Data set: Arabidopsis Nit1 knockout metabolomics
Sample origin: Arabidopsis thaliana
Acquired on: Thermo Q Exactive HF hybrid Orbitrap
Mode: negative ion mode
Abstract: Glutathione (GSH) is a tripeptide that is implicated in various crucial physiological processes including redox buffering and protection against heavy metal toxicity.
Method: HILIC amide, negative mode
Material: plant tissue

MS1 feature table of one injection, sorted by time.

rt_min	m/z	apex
8.15	118.072	4.4e5
8.15	254.015	4.1e5
8.15	304.034	3.9e5
8.15	308.992	3.5e5
8.15	294.029	3.3e5
8.15	248.922	3.0e5
8.15	203.103	2.6e5
8.15	85.028	2.3e5
8.15	206.085	2.1e5
8.16	568.084	5.0e5
8.16	332.084	3.1e5
8.16	385.045	2.5e5
8.16	274.055	2.4e5
8.16	218.067	2.3e5
8.16	161.045	2.0e6
8.16	119.034	1.8e6
8.17	182.056	4.4e5
8.17	227.937	4.4e5
8.17	138.970	2.6e5
8.19	217.991	2.1e6
8.19	289.018	5.8e5
8.20	91.002	2.1e6
8.20	116.034	2.3e5
8.22	231.098	1.1e6
8.22	132.066	3.9e5
8.22	331.948	2.6e5
8.22	160.061	2.3e5
8.24	300.073	1.2e6
8.24	256.083	8.5e5
8.25	271.069	4.4e5
8.25	122.024	3.7e5
8.25	317.063	3.3e5
8.25	273.073	2.4e5
8.26	112.984	6.1e5
8.26	135.029	3.7e6
8.26	255.054	1.0e6
8.26	308.992	4.8e5
8.26	353.036	3.6e5
8.26	250.018	3.1e5
8.26	335.026	2.3e5
8.27	173.092	5.4e5
8.30	245.114	3.0e5
8.30	453.102	2.5e5
8.30	135.029	1.9e6
8.30	607.174	2.4e5
8.31	377.086	3.9e6
8.31	551.184	3.3e6
8.31	507.157	3.2e6
8.31	477.148	2.0e6
8.31	96.778	2.0e6
8.31	187.941	1.7e6
8.31	533.136	1.7e6
8.31	96.780	1.2e6
8.31	132.985	1.1e6
8.31	549.168	8.4e5
8.31	281.088	8.1e5
8.31	101.026	8.0e5
8.31	521.173	7.9e5
8.31	455.102	7.8e5
8.31	133.043	7.3e5
8.31	85.277	6.8e5
8.31	61.986	6.7e5
8.31	623.205	6.2e5
8.31	729.232	6.2e5
8.31	546.168	5.9e5
8.31	491.162	5.3e5
8.31	460.168	5.3e5
8.31	431.104	5.2e5
8.31	101.028	4.4e5
8.31	85.279	4.1e5
8.31	75.914	4.0e5
8.31	515.162	3.0e5
8.31	97.029	2.8e5
8.31	505.178	2.4e5
8.31	458.152	2.3e5
8.31	118.783	2.2e5
8.31	471.076	2.1e5
8.32	583.129	2.6e6
8.32	241.012	2.2e6
8.32	133.008	9.6e5
8.32	133.007	9.3e5
8.32	321.083	3.2e5
8.32	204.051	2.1e5
8.33	89.023	9.5e5
8.33	229.937	3.0e5
8.34	160.061	1.4e6
8.34	232.931	5.4e5
8.34	131.034	2.9e5
8.34	663.200	2.9e5
8.34	202.035	2.6e5
8.34	325.057	2.3e5
8.34	502.178	4.9e5
8.36	311.045	3.9e6
8.36	134.017	3.0e6
8.36	588.155	8.3e5
8.36	129.018	7.9e5
8.36	192.069	6.0e5
8.36	243.062	4.6e5
8.36	188.056	2.9e5
8.37	352.065	7.2e5
8.37	331.948	2.2e5
8.38	538.178	8.1e5
8.38	359.120	3.5e6
8.38	447.136	8.0e5
8.38	427.107	2.6e5
8.39	349.091	5.8e5
8.40	189.087	1.4e6
8.40	505.142	4.0e5
8.40	479.162	3.6e5
8.40	523.189	3.2e5
8.40	129.975	2.1e5
8.41	164.038	3.2e5
8.42	146.965	1.2e6
8.42	217.992	1.1e6
8.42	164.038	4.4e5
8.42	289.018	2.3e5
8.43	203.103	6.1e5
8.44	91.002	1.9e6
8.44	587.161	9.6e5
8.44	237.062	5.7e5
8.44	230.039	4.1e5
8.44	559.165	3.3e5
8.45	147.029	2.8e6
8.46	457.168	2.4e5
8.46	459.184	2.2e5
8.46	84.044	2.2e5
8.47	61.260	2.7e6
8.47	89.023	1.8e6
8.47	71.012	1.7e6
8.47	129.018	1.6e6
8.47	61.261	1.3e6
8.47	502.147	1.1e6
8.47	101.071	1.0e6
8.47	242.080	9.7e5
8.47	166.043	9.2e5
8.47	125.035	8.3e5
8.47	78.958	8.2e5
8.47	105.018	7.2e5
8.47	152.995	6.6e5
8.47	171.006	5.4e5
8.47	413.095	4.6e5
8.47	513.146	3.8e5
8.47	167.044	3.4e5
8.47	85.028	3.3e5
8.47	78.956	2.9e5
8.48	135.029	2.6e6
8.48	109.040	1.4e6
8.48	208.057	9.4e5
8.48	72.992	8.8e5
8.48	149.086	8.2e5
8.48	487.178	5.7e5
8.48	175.060	4.7e5
8.49	88.987	5.7e5
8.49	144.581	4.7e5
8.49	295.067	4.4e5
8.49	142.950	4.4e5
8.49	145.542	4.3e5
8.49	187.072	3.6e5
8.49	180.059	2.9e5
8.49	515.139	2.3e5
8.49	91.002	2.0e6
8.49	213.049	5.3e5
8.49	329.087	5.3e5
8.49	314.117	3.3e5
8.50	84.269	1.0e6
8.50	319.091	5.9e5
8.50	473.074	5.7e5
8.50	84.271	4.6e5
8.50	230.039	4.6e5
8.51	241.012	1.7e6
8.51	583.129	8.0e5
8.52	74.023	8.7e5
8.52	213.078	4.4e5
8.53	403.078	1.2e6
8.53	417.067	1.1e6
8.54	421.098	2.0e6
8.54	373.084	1.5e6
8.54	133.042	8.2e5
8.54	115.014	8.0e5
8.54	343.995	4.4e5
8.54	158.020	3.6e5
8.54	176.044	3.2e5
8.54	105.031	2.8e5
8.54	341.095	2.7e5
8.54	280.013	2.3e5
8.55	74.023	3.1e6
8.55	72.008	2.0e6
8.55	225.004	1.5e6
8.55	238.043	1.4e6
8.55	192.022	5.8e5
8.55	385.122	5.7e5
8.55	244.963	5.6e5
8.55	235.046	5.3e5
8.55	254.991	5.0e5
8.55	343.098	4.5e5
8.55	376.110	4.2e5
8.55	400.111	4.2e5
8.55	367.074	3.7e5
8.55	517.164	3.7e5
8.55	173.008	3.4e5
